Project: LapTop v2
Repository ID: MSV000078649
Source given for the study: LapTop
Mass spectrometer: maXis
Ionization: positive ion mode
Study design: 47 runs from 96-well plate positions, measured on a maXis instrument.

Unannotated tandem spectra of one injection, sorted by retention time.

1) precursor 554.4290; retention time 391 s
109.102; 107 | 122.995; 119 | 151.113; 166 | 158.122; 119 | 159.118; 152 | 169.121; 117 | 175.075; 119 | 185.037; 107 | 255.235; 107 | 267.149; 143 | 281.141; 109 | 307.227; 109 | 311.268; 109 | 315.183; 154 | 487.370; 240 | 491.323; 121 | 493.318; 145 | 495.340; 113 | 549.882; 109 | 551.337; 793 | 552.339; 1000 | 552.442; 154

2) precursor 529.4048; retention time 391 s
107.082; 392 | 119.087; 655 | 163.115; 608 | 175.115; 723 | 187.111; 804 | 189.167; 723 | 191.183; 500 | 203.175; 486 | 213.110; 405 | 231.177; 385 | 232.127; 439 | 250.133; 479 | 391.293; 426 | 410.304; 453 | 441.280; 398 | 451.316; 1000 | 459.377; 392 | 469.331; 473 | 504.245; 446 | 511.338; 655 | 512.333; 419 | 527.344; 662

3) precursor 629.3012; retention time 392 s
105.032; 171 | 163.087; 119 | 177.091; 137 | 179.146; 126 | 189.018; 113 | 243.103; 108 | 259.240; 111 | 261.110; 1000 | 262.114; 172 | 267.157; 159 | 287.089; 114 | 317.176; 149 | 333.161; 162 | 388.245; 164 | 409.125; 923 | 410.130; 190 | 449.168; 103 | 507.199; 430 | 508.203; 199 | 592.376; 111 | 592.882; 195 | 627.391; 196

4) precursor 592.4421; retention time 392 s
95.087; 251 | 135.086; 242 | 199.143; 238 | 215.177; 269 | 243.153; 286 | 275.136; 256 | 276.166; 242 | 311.260; 295 | 312.260; 242 | 321.160; 256 | 333.169; 317 | 355.153; 247 | 370.240; 277 | 388.256; 357 | 523.396; 269 | 551.331; 679 | 552.333; 357 | 553.339; 388 | 554.864; 260 | 589.391; 1000 | 590.398; 480 | 590.875; 304

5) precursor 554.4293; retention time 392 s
95.083; 417 | 100.094; 417 | 139.117; 409 | 165.122; 500 | 172.109; 417 | 197.132; 424 | 227.124; 727 | 232.898; 553 | 246.158; 417 | 254.105; 424 | 265.152; 455 | 273.276; 440 | 284.185; 417 | 333.289; 538 | 353.298; 530 | 381.291; 409 | 493.324; 440 | 504.312; 409 | 539.362; 621 | 551.345; 977 | 552.342; 621 | 552.365; 1000

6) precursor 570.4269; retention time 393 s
118.044; 233 | 137.060; 221 | 144.078; 241 | 147.126; 285 | 184.102; 249 | 187.167; 221 | 188.076; 210 | 209.086; 202 | 227.071; 217 | 237.147; 277 | 243.153; 213 | 261.110; 206 | 263.164; 210 | 267.329; 221 | 275.050; 202 | 275.080; 225 | 341.129; 225 | 357.227; 237 | 522.259; 210 | 567.372; 1000 | 568.317; 348 | 568.365; 443

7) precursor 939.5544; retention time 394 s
190.100; 303 | 365.192; 592 | 375.211; 327 | 379.167; 426 | 437.220; 365 | 438.223; 398 | 451.227; 298 | 453.203; 436 | 453.211; 450 | 454.199; 346 | 454.285; 374 | 511.257; 754 | 525.230; 862 | 573.355; 365 | 583.277; 441 | 584.268; 317 | 682.470; 389 | 795.413; 341 | 796.416; 379 | 867.431; 1000 | 935.527; 341 | 937.602; 516

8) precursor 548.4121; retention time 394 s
125.097; 130 | 140.094; 134 | 166.084; 166 | 191.102; 191 | 193.130; 128 | 249.110; 153 | 251.203; 139 | 263.167; 130 | 267.154; 201 | 279.235; 134 | 318.762; 128 | 386.258; 191 | 397.316; 157 | 404.360; 144 | 418.265; 173 | 421.256; 178 | 482.348; 132 | 545.343; 1000 | 545.421; 173 | 545.543; 132 | 546.356; 752 | 546.440; 187

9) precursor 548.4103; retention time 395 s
125.103; 156 | 129.943; 132 | 143.020; 160 | 145.105; 175 | 189.169; 236 | 193.125; 200 | 195.103; 172 | 227.127; 186 | 235.127; 219 | 257.182; 191 | 261.111; 212 | 302.208; 189 | 307.266; 163 | 329.235; 163 | 333.271; 151 | 365.133; 175 | 373.238; 158 | 390.284; 137 | 407.318; 177 | 532.429; 146 | 545.345; 1000 | 546.346; 924

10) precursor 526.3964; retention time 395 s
159.124; 583 | 173.135; 521 | 183.138; 396 | 191.176; 1000 | 209.116; 396 | 213.193; 472 | 221.159; 389 | 227.129; 389 | 261.150; 569 | 263.200; 486 | 307.231; 451 | 311.256; 507 | 313.225; 437 | 331.254; 389 | 353.155; 514 | 371.251; 382 | 509.403; 437 | 511.365; 382 | 516.808; 430 | 523.286; 465 | 523.351; 882 | 524.367; 562

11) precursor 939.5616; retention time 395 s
97.899; 480 | 145.102; 704 | 307.146; 624 | 355.970; 504 | 365.185; 552 | 437.212; 528 | 439.238; 784 | 459.296; 648 | 485.323; 560 | 489.326; 504 | 511.234; 760 | 525.221; 800 | 552.281; 592 | 571.850; 512 | 583.280; 944 | 605.371; 592 | 677.472; 592 | 797.441; 504 | 867.433; 936 | 883.569; 592 | 935.569; 1000 | 937.579; 600

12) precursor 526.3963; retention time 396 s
107.088; 616 | 109.068; 596 | 125.099; 535 | 133.089; 697 | 141.089; 535 | 163.150; 545 | 167.103; 646 | 169.096; 535 | 181.093; 566 | 233.119; 940 | 235.167; 697 | 239.157; 586 | 243.178; 576 | 261.265; 566 | 263.168; 838 | 343.226; 758 | 371.209; 606 | 398.068; 586 | 410.724; 576 | 469.336; 788 | 523.328; 707 | 524.359; 1000

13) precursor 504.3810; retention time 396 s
133.104; 236 | 147.121; 250 | 148.957; 314 | 159.082; 241 | 183.122; 318 | 233.113; 1000 | 261.112; 323 | 267.159; 382 | 293.208; 250 | 311.217; 232 | 318.273; 241 | 332.216; 250 | 339.240; 268 | 339.680; 236 | 349.142; 282 | 377.272; 250 | 419.308; 236 | 488.343; 336 | 488.496; 232 | 501.372; 364 | 502.166; 245 | 502.322; 250

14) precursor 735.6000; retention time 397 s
119.103; 436 | 173.128; 550 | 211.090; 471 | 249.815; 429 | 267.111; 450 | 329.124; 636 | 361.224; 443 | 409.302; 643 | 417.222; 429 | 438.223; 557 | 474.281; 471 | 479.553; 421 | 483.275; 514 | 495.368; 429 | 547.360; 700 | 548.367; 514 | 549.355; 464 | 565.359; 529 | 731.425; 421 | 731.468; 564 | 732.445; 757 | 733.463; 1000

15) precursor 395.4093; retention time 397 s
91.054; 342 | 105.069; 1000 | 107.085; 321 | 109.097; 542 | 115.053; 433 | 116.063; 312 | 117.070; 918 | 119.086; 351 | 121.102; 288 | 129.070; 451 | 131.085; 615 | 133.103; 415 | 145.100; 845 | 146.105; 333 | 147.115; 318 | 157.103; 503 | 159.118; 845 | 171.116; 567 | 173.132; 827 | 199.144; 370 | 213.166; 327 | 275.269; 330

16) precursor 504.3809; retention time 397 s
147.075; 380 | 155.069; 388 | 163.111; 427 | 181.127; 403 | 191.139; 620 | 213.104; 395 | 233.111; 938 | 245.874; 403 | 267.147; 427 | 279.035; 442 | 293.205; 729 | 305.212; 388 | 319.224; 403 | 325.318; 411 | 345.147; 380 | 373.238; 434 | 415.201; 388 | 485.318; 450 | 501.319; 984 | 501.348; 690 | 502.325; 1000 | 502.364; 721

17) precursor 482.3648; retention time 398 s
102.068; 472 | 123.120; 488 | 125.093; 433 | 146.937; 520 | 157.086; 464 | 171.106; 417 | 175.151; 654 | 177.112; 401 | 178.137; 464 | 189.163; 504 | 190.964; 464 | 197.077; 701 | 251.137; 496 | 269.221; 543 | 331.263; 457 | 339.236; 433 | 411.292; 417 | 412.809; 480 | 449.342; 480 | 475.126; 410 | 479.320; 1000 | 479.814; 410

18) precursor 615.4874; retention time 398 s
137.051; 370 | 145.103; 785 | 179.150; 393 | 182.125; 407 | 185.129; 393 | 214.958; 400 | 223.109; 437 | 266.988; 378 | 313.294; 452 | 331.185; 370 | 332.197; 504 | 341.217; 697 | 347.225; 437 | 377.221; 370 | 467.321; 370 | 477.324; 393 | 497.347; 407 | 498.332; 370 | 514.265; 378 | 599.373; 556 | 612.398; 474 | 613.416; 1000

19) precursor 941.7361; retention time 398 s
121.104; 564 | 217.194; 518 | 273.198; 500 | 286.983; 627 | 289.110; 527 | 304.202; 555 | 395.233; 509 | 425.208; 609 | 435.363; 509 | 463.306; 600 | 465.236; 482 | 469.253; 518 | 517.304; 627 | 563.270; 646 | 581.384; 618 | 695.412; 682 | 731.003; 564 | 795.451; 527 | 937.540; 573 | 937.598; 536 | 938.570; 655 | 939.563; 1000

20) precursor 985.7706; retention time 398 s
119.086; 698 | 120.833; 674 | 165.091; 709 | 200.115; 686 | 300.189; 628 | 325.264; 616 | 362.197; 768 | 363.259; 663 | 399.238; 628 | 481.318; 616 | 497.321; 745 | 503.271; 895 | 522.355; 721 | 529.329; 745 | 533.325; 639 | 545.352; 919 | 549.359; 698 | 591.372; 1000 | 611.306; 639 | 622.314; 663 | 732.337; 639 | 810.383; 663

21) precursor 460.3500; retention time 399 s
46.027; 681 | 123.105; 724 | 133.087; 754 | 133.119; 739 | 144.090; 783 | 146.988; 695 | 156.076; 695 | 186.094; 754 | 195.096; 695 | 199.106; 739 | 219.138; 1000 | 246.192; 710 | 261.139; 695 | 285.144; 710 | 293.209; 739 | 303.274; 695 | 351.236; 768 | 405.261; 768 | 441.322; 1000 | 450.652; 783 | 457.339; 826 | 458.814; 840

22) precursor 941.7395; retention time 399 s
93.069; 654 | 107.083; 690 | 133.102; 714 | 135.077; 643 | 184.075; 667 | 226.956; 643 | 228.157; 667 | 307.269; 714 | 319.207; 643 | 325.184; 714 | 387.259; 940 | 390.364; 726 | 495.211; 654 | 512.273; 714 | 553.277; 654 | 588.368; 702 | 621.420; 845 | 691.482; 702 | 923.622; 667 | 938.525; 1000 | 939.528; 905 | 939.605; 952

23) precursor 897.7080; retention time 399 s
123.119; 551 | 132.052; 551 | 135.096; 561 | 145.105; 571 | 147.116; 582 | 149.134; 714 | 151.109; 571 | 196.149; 551 | 207.249; 551 | 249.109; 592 | 255.177; 602 | 261.216; 1000 | 305.100; 571 | 307.191; 928 | 367.242; 632 | 427.221; 796 | 460.247; 592 | 533.400; 582 | 642.355; 582 | 894.604; 847 | 894.859; 571 | 895.502; 928

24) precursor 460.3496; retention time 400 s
91.054; 509 | 111.123; 463 | 153.090; 481 | 158.085; 463 | 173.133; 481 | 179.113; 537 | 181.120; 445 | 183.033; 528 | 200.141; 500 | 209.195; 528 | 222.142; 500 | 223.145; 509 | 285.239; 593 | 310.327; 454 | 317.177; 574 | 331.181; 481 | 389.427; 500 | 426.004; 648 | 427.364; 509 | 431.662; 481 | 457.294; 731 | 457.350; 1000

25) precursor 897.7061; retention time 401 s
111.080; 646 | 123.078; 843 | 125.059; 619 | 129.096; 598 | 131.088; 918 | 135.081; 769 | 145.064; 537 | 163.117; 1000 | 184.068; 558 | 233.115; 605 | 317.167; 572 | 365.199; 619 | 391.256; 605 | 427.222; 735 | 433.247; 639 | 436.233; 707 | 467.299; 544 | 579.336; 537 | 593.290; 530 | 893.602; 530 | 895.517; 680 | 895.563; 836

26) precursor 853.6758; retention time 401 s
147.114; 500 | 169.107; 422 | 180.110; 357 | 221.157; 363 | 237.106; 519 | 259.170; 468 | 281.139; 363 | 286.997; 428 | 341.118; 357 | 347.198; 422 | 367.285; 363 | 399.184; 500 | 455.338; 474 | 489.295; 468 | 545.415; 363 | 612.458; 390 | 615.416; 370 | 663.411; 506 | 694.802; 357 | 849.514; 390 | 851.537; 1000 | 851.588; 831

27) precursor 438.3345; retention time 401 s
139.103; 619 | 140.040; 595 | 151.118; 655 | 155.048; 762 | 157.086; 655 | 159.114; 607 | 175.041; 643 | 175.154; 607 | 177.144; 595 | 178.093; 631 | 191.182; 655 | 231.183; 595 | 259.170; 607 | 301.207; 595 | 378.267; 631 | 383.142; 631 | 399.227; 631 | 409.294; 619 | 413.020; 655 | 415.124; 655 | 435.298; 738 | 436.301; 1000

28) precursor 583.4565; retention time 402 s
107.100; 191 | 124.116; 231 | 125.104; 235 | 179.102; 243 | 182.163; 220 | 197.076; 191 | 268.172; 228 | 300.114; 220 | 301.228; 206 | 302.918; 195 | 303.198; 224 | 313.284; 195 | 317.173; 261 | 327.164; 195 | 335.238; 198 | 381.307; 213 | 427.360; 261 | 437.782; 217 | 516.328; 235 | 576.816; 206 | 581.361; 423 | 581.397; 1000

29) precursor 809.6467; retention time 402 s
115.053; 74 | 125.000; 84 | 143.085; 76 | 149.059; 93 | 165.130; 76 | 184.073; 1000 | 185.076; 142 | 194.107; 88 | 199.109; 85 | 227.123; 75 | 285.218; 116 | 365.146; 100 | 383.223; 119 | 505.316; 87 | 565.355; 98 | 593.846; 76 | 649.433; 81 | 798.242; 76 | 806.513; 81 | 806.559; 123 | 807.413; 75 | 807.540; 149

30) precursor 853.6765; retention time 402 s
143.116; 497 | 149.137; 352 | 191.184; 346 | 203.182; 346 | 208.098; 428 | 211.129; 346 | 239.142; 371 | 249.105; 346 | 265.136; 390 | 302.111; 352 | 334.168; 340 | 340.161; 346 | 367.208; 749 | 401.229; 333 | 448.299; 352 | 527.288; 371 | 576.405; 333 | 605.464; 346 | 651.556; 333 | 849.423; 384 | 851.553; 1000 | 851.979; 402

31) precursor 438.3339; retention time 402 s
109.067; 516 | 119.088; 485 | 123.117; 485 | 124.076; 474 | 125.064; 464 | 145.094; 474 | 149.134; 464 | 173.094; 598 | 177.093; 557 | 196.141; 474 | 202.176; 557 | 203.173; 619 | 205.194; 722 | 291.234; 474 | 348.889; 474 | 391.324; 609 | 393.407; 474 | 404.301; 526 | 419.301; 577 | 420.301; 547 | 435.224; 516 | 435.279; 1000

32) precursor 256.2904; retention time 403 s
93.065; 863 | 96.131; 686 | 97.098; 667 | 117.074; 902 | 119.084; 608 | 129.066; 765 | 131.129; 686 | 149.937; 804 | 158.097; 529 | 158.155; 725 | 159.157; 1000 | 172.072; 706 | 172.164; 1000 | 200.200; 843 | 227.863; 667 | 228.235; 961 | 240.185; 667 | 240.845; 569

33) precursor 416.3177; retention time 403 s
56.948; 609 | 92.937; 840 | 107.085; 898 | 108.993; 739 | 127.073; 638 | 133.100; 870 | 164.114; 681 | 165.091; 782 | 177.062; 681 | 209.046; 652 | 225.047; 812 | 226.155; 667 | 239.237; 768 | 275.265; 623 | 301.137; 739 | 301.234; 667 | 326.089; 855 | 335.190; 638 | 339.255; 782 | 397.309; 681 | 413.254; 638 | 413.307; 1000

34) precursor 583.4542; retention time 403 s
133.931; 203 | 145.099; 178 | 181.133; 330 | 211.095; 384 | 223.133; 251 | 233.939; 184 | 289.131; 168 | 293.103; 184 | 311.196; 225 | 358.255; 171 | 365.271; 235 | 379.303; 175 | 385.266; 225 | 427.306; 263 | 433.353; 171 | 454.112; 190 | 487.305; 279 | 563.334; 197 | 565.382; 175 | 580.366; 190 | 581.337; 1000 | 581.373; 762

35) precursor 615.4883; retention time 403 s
95.090; 384 | 133.103; 558 | 135.118; 420 | 137.097; 377 | 159.061; 442 | 159.084; 399 | 163.155; 355 | 173.091; 369 | 185.137; 420 | 194.107; 355 | 202.103; 369 | 216.137; 362 | 234.095; 420 | 307.130; 399 | 319.189; 515 | 321.237; 391 | 345.188; 413 | 405.333; 355 | 547.368; 486 | 600.391; 369 | 613.408; 420 | 613.446; 1000

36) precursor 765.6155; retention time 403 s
209.014; 606 | 211.097; 862 | 213.093; 617 | 267.178; 585 | 288.161; 1000 | 293.110; 606 | 296.195; 638 | 303.149; 681 | 305.216; 628 | 313.290; 596 | 315.159; 617 | 495.278; 755 | 505.374; 691 | 625.154; 596 | 674.411; 606 | 744.565; 691 | 761.462; 925 | 762.512; 713 | 763.272; 681 | 763.443; 968 | 763.507; 904 | 763.737; 734

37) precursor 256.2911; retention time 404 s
52.902; 280 | 126.060; 439 | 126.965; 355 | 142.109; 439 | 151.147; 383 | 158.152; 393 | 167.144; 383 | 172.174; 636 | 174.998; 365 | 178.796; 393 | 186.194; 1000 | 215.147; 402 | 224.171; 458 | 226.161; 430 | 241.191; 421

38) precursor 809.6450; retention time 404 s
98.998; 129 | 113.060; 132 | 133.099; 146 | 141.093; 132 | 157.107; 132 | 161.097; 136 | 184.073; 1000 | 211.092; 129 | 231.137; 127 | 283.109; 163 | 293.215; 127 | 307.157; 129 | 353.189; 129 | 353.233; 134 | 427.248; 132 | 531.277; 134 | 553.356; 132 | 605.738; 127 | 651.580; 129 | 806.490; 189 | 806.564; 256 | 807.546; 182

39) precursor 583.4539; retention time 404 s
101.055; 250 | 109.061; 377 | 109.097; 250 | 125.098; 282 | 127.075; 250 | 135.118; 250 | 163.084; 273 | 195.136; 291 | 223.106; 264 | 256.257; 359 | 261.103; 245 | 261.152; 245 | 262.255; 314 | 269.110; 245 | 317.172; 259 | 323.186; 259 | 354.741; 250 | 502.727; 259 | 580.353; 250 | 580.396; 277 | 581.365; 1000 | 581.478; 255

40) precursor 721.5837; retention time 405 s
99.046; 357 | 118.038; 333 | 135.118; 351 | 145.109; 327 | 149.137; 333 | 171.123; 322 | 184.100; 368 | 211.087; 374 | 213.128; 351 | 290.159; 368 | 417.225; 485 | 421.242; 345 | 465.327; 1000 | 466.340; 386 | 467.338; 380 | 505.254; 327 | 513.974; 363 | 577.383; 421 | 706.413; 415 | 717.425; 409 | 717.484; 333 | 719.460; 953

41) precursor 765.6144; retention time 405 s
94.962; 573 | 121.105; 563 | 157.116; 688 | 163.076; 656 | 175.146; 531 | 283.099; 573 | 287.148; 573 | 293.178; 573 | 295.192; 542 | 299.180; 646 | 325.203; 729 | 381.194; 573 | 417.245; 552 | 419.228; 542 | 427.251; 823 | 436.243; 656 | 449.285; 563 | 487.258; 688 | 510.322; 646 | 712.864; 542 | 762.480; 542 | 763.488; 1000

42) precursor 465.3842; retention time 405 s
105.076; 552 | 107.042; 429 | 119.094; 486 | 120.088; 457 | 123.084; 448 | 125.095; 467 | 148.094; 419 | 149.076; 600 | 167.010; 419 | 196.135; 429 | 209.146; 533 | 211.155; 533 | 213.159; 419 | 222.246; 619 | 247.132; 448 | 251.051; 457 | 299.197; 429 | 379.158; 505 | 393.163; 429 | 397.389; 495 | 451.496; 438 | 463.320; 1000

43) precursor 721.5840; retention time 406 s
141.050; 261 | 209.117; 316 | 216.078; 243 | 221.135; 252 | 229.110; 269 | 230.138; 261 | 233.078; 329 | 249.108; 278 | 267.119; 543 | 305.209; 320 | 391.217; 243 | 393.186; 299 | 440.819; 252 | 465.343; 436 | 465.431; 261 | 466.336; 363 | 493.327; 342 | 710.047; 256 | 717.449; 329 | 717.496; 265 | 719.443; 1000 | 719.483; 547

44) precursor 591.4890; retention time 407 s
105.073; 25 | 107.084; 24 | 123.115; 26 | 135.115; 22 | 145.101; 33 | 157.098; 51 | 159.127; 24 | 175.113; 22 | 229.163; 27 | 245.185; 23 | 275.270; 27 | 317.170; 115 | 318.176; 33 | 319.181; 28 | 393.355; 22 | 411.362; 1000 | 412.365; 382 | 413.372; 56 | 429.371; 40 | 589.374; 61 | 589.384; 55 | 589.421; 44

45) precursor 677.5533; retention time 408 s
95.087; 244 | 105.064; 220 | 146.848; 272 | 151.110; 252 | 153.093; 370 | 184.076; 350 | 233.115; 338 | 254.174; 240 | 277.172; 220 | 279.157; 252 | 347.253; 264 | 349.272; 1000 | 350.264; 252 | 353.267; 362 | 363.207; 307 | 520.380; 224 | 525.327; 224 | 634.397; 248 | 674.425; 268 | 674.470; 244 | 675.442; 917 | 675.519; 260

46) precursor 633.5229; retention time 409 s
105.069; 384 | 107.100; 256 | 119.082; 379 | 164.160; 270 | 199.086; 256 | 199.107; 407 | 215.180; 280 | 317.176; 450 | 322.262; 313 | 333.165; 592 | 334.168; 346 | 335.193; 336 | 336.207; 256 | 349.231; 275 | 353.267; 398 | 423.328; 317 | 435.324; 327 | 515.375; 332 | 532.406; 261 | 553.278; 284 | 599.408; 284 | 631.409; 1000

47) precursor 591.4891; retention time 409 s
157.105; 20 | 317.174; 24 | 411.363; 253 | 412.367; 59 | 413.371; 22 | 589.430; 1000

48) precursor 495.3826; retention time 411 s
96.084; 375 | 105.070; 344 | 109.078; 383 | 127.073; 359 | 139.074; 359 | 149.094; 430 | 161.056; 375 | 175.146; 375 | 185.010; 351 | 185.132; 390 | 209.063; 390 | 209.083; 344 | 209.112; 344 | 271.242; 359 | 313.273; 367 | 331.270; 406 | 337.152; 351 | 341.144; 351 | 360.030; 492 | 413.319; 883 | 493.331; 1000 | 493.341; 742

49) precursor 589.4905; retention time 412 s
121.102; 226 | 165.961; 234 | 166.130; 209 | 203.069; 247 | 209.080; 222 | 235.173; 280 | 245.152; 213 | 257.186; 213 | 265.068; 213 | 289.151; 213 | 291.197; 238 | 317.173; 1000 | 318.176; 418 | 349.067; 234 | 379.693; 218 | 393.350; 343 | 394.189; 230 | 411.361; 272 | 441.320; 285 | 454.222; 243 | 586.399; 255 | 587.396; 523

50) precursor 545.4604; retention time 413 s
105.066; 510 | 107.085; 470 | 109.103; 520 | 117.070; 470 | 123.088; 510 | 130.956; 480 | 165.087; 480 | 173.123; 510 | 176.147; 461 | 187.145; 490 | 191.089; 510 | 193.117; 510 | 239.237; 470 | 247.090; 470 | 249.117; 529 | 249.148; 1000 | 499.483; 529 | 521.193; 510 | 541.322; 510 | 542.818; 510 | 543.367; 736 | 543.819; 578

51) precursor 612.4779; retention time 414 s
106.956; 275 | 153.095; 450 | 163.140; 300 | 235.091; 285 | 251.210; 300 | 267.149; 300 | 267.172; 275 | 269.189; 415 | 315.151; 290 | 317.177; 730 | 337.224; 425 | 371.244; 280 | 379.238; 325 | 401.248; 280 | 426.349; 360 | 588.394; 275 | 589.842; 275 | 609.385; 1000 | 610.370; 455 | 610.408; 485 | 610.475; 330 | 610.895; 280

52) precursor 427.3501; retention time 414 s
425.288; 1000

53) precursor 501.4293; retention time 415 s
109.109; 743 | 119.084; 652 | 136.121; 637 | 146.071; 758 | 160.948; 697 | 165.092; 894 | 179.108; 758 | 182.162; 682 | 184.124; 667 | 184.888; 894 | 205.117; 682 | 223.130; 697 | 237.114; 652 | 245.039; 682 | 313.270; 682 | 329.254; 652 | 347.157; 712 | 396.312; 970 | 413.376; 803 | 452.169; 728 | 453.206; 788 | 499.375; 1000

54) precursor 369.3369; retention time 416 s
94.011; 759 | 95.050; 907 | 119.073; 815 | 137.102; 1000 | 147.111; 500 | 170.179; 352 | 173.086; 370 | 173.104; 852 | 181.085; 648 | 193.078; 741 | 194.229; 685 | 223.023; 944 | 223.100; 926 | 274.059; 611 | 276.110; 667 | 305.313; 555 | 307.064; 537 | 319.039; 685 | 324.332; 463 | 359.114; 444 | 366.111; 592 | 367.189; 407

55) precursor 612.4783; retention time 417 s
135.038; 186 | 161.117; 177 | 179.044; 180 | 201.154; 201 | 227.125; 242 | 273.881; 180 | 279.115; 180 | 317.173; 1000 | 318.191; 192 | 319.192; 216 | 321.234; 189 | 339.057; 183 | 357.201; 261 | 397.223; 177 | 421.362; 177 | 479.335; 189 | 553.366; 180 | 593.411; 186 | 604.985; 249 | 609.364; 584 | 610.371; 569 | 610.445; 207

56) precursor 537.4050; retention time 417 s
98.986; 530 | 105.066; 469 | 121.102; 500 | 141.091; 551 | 153.126; 571 | 155.084; 551 | 236.123; 520 | 257.131; 469 | 261.107; 520 | 283.149; 480 | 299.187; 571 | 306.865; 561 | 323.148; 612 | 360.713; 520 | 365.248; 520 | 409.048; 530 | 439.259; 704 | 457.333; 500 | 508.365; 480 | 534.384; 786 | 535.351; 1000 | 535.385; 786

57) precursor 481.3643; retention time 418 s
95.090; 699 | 131.081; 554 | 139.074; 687 | 143.080; 627 | 169.109; 554 | 172.138; 615 | 185.127; 591 | 191.039; 615 | 225.161; 602 | 235.127; 615 | 243.082; 566 | 245.222; 591 | 247.248; 747 | 269.048; 723 | 299.287; 602 | 323.971; 675 | 327.096; 747 | 425.213; 1000 | 427.277; 723 | 437.290; 615 | 443.307; 892 | 479.342; 747

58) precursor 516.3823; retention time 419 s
109.099; 366 | 132.828; 463 | 139.140; 381 | 163.082; 418 | 167.072; 605 | 171.111; 411 | 173.149; 381 | 175.112; 366 | 181.107; 388 | 211.118; 418 | 260.128; 373 | 277.185; 373 | 292.079; 425 | 314.280; 366 | 345.233; 388 | 395.355; 411 | 432.327; 418 | 477.351; 433 | 479.340; 366 | 513.355; 1000 | 514.283; 440 | 514.344; 821

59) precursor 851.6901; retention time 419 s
62.038; 227 | 184.077; 285 | 256.122; 232 | 257.205; 223 | 260.166; 215 | 263.258; 219 | 293.167; 219 | 367.170; 219 | 412.317; 219 | 427.302; 248 | 475.298; 265 | 507.296; 248 | 522.778; 232 | 542.294; 227 | 567.309; 289 | 599.306; 256 | 653.420; 232 | 663.421; 227 | 771.469; 215 | 847.556; 236 | 849.504; 314 | 849.557; 1000

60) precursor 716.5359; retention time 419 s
47.030; 293 | 159.114; 255 | 171.105; 269 | 207.101; 255 | 213.120; 303 | 243.119; 269 | 261.139; 389 | 397.230; 370 | 400.311; 274 | 407.185; 264 | 407.270; 260 | 417.223; 606 | 419.246; 457 | 455.469; 279 | 481.314; 264 | 509.376; 279 | 575.386; 341 | 649.438; 346 | 680.456; 255 | 712.433; 284 | 713.464; 759 | 714.469; 1000

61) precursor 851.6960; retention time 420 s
123.121; 327 | 142.125; 280 | 149.011; 298 | 171.101; 431 | 187.107; 469 | 189.128; 389 | 331.202; 322 | 361.178; 256 | 397.215; 270 | 435.260; 445 | 461.280; 275 | 483.354; 403 | 539.339; 275 | 624.137; 294 | 689.429; 280 | 780.537; 313 | 808.000; 379 | 847.566; 393 | 848.550; 294 | 848.631; 265 | 849.467; 521 | 849.543; 1000

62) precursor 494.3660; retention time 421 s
95.087; 370 | 147.123; 386 | 163.077; 395 | 169.048; 529 | 173.097; 429 | 183.060; 554 | 183.125; 420 | 205.097; 378 | 235.240; 437 | 264.152; 386 | 305.196; 412 | 313.285; 714 | 337.246; 429 | 353.189; 437 | 392.261; 454 | 437.395; 504 | 452.304; 378 | 457.011; 429 | 457.372; 386 | 479.373; 454 | 491.344; 866 | 492.337; 1000

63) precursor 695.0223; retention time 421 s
133.101; 228 | 165.092; 237 | 165.153; 145 | 189.142; 145 | 192.157; 150 | 211.089; 159 | 227.125; 284 | 247.198; 145 | 337.138; 156 | 365.152; 170 | 399.215; 176 | 401.228; 214 | 425.381; 153 | 519.372; 162 | 661.436; 223 | 683.963; 148 | 691.361; 351 | 691.437; 226 | 691.469; 329 | 692.375; 410 | 692.433; 432 | 693.457; 1000
